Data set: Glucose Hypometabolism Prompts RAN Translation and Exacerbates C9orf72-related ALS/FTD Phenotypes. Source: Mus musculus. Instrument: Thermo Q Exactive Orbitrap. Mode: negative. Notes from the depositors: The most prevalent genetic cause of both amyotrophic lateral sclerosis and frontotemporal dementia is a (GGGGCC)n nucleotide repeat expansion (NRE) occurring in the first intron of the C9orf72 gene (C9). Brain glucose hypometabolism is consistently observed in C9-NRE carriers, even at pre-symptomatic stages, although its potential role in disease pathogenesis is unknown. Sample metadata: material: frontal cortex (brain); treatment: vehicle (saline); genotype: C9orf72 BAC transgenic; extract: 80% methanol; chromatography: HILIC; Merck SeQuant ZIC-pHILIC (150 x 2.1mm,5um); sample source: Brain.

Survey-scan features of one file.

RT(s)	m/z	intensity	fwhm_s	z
531	138.023	5.2e4	10	-
531	132.067	3.2e4	13	-
531	182.013	2.8e4	13	-
531	225.055	2.4e4	14	-
531	268.050	2.4e4	9	-
531	159.102	2.3e4	43	-
531	293.052	2.2e4	6	-
533	89.003	1.5e5	24	-
533	311.062	6.0e4	10	-
534	89.047	1.3e5	16	-
534	365.085	6.4e4	9	-
534	253.009	3.5e4	8	-
534	266.015	3.1e4	9	-
535	187.042	3.5e5	4	-
535	359.038	2.8e5	9	1
535	202.012	2.4e5	13	1
535	389.049	2.1e5	8	-
535	267.025	2.0e5	11	1
535	436.964	1.8e5	8	1
535	350.109	1.1e5	10	-
535	376.065	1.0e5	8	-
535	375.033	7.7e4	8	-
535	393.033	5.5e4	8	-
535	132.868	5.3e4	29	-
535	323.065	5.3e4	8	-
535	110.985	3.9e4	9	-
535	371.051	3.2e4	5	-
535	343.011	3.1e4	8	-
535	113.061	2.9e4	46	-
535	119.069	2.2e4	27	-
537	75.009	2.7e5	71	-
537	157.036	2.3e5	5	-
537	125.900	7.2e4	6	-
537	349.028	6.6e4	10	-
537	157.014	5.9e4	13	-
537	168.078	5.3e4	10	-
537	395.046	3.8e4	10	-
537	152.996	3.3e4	10	-
537	288.997	3.3e4	20	-
537	182.057	2.7e4	14	-
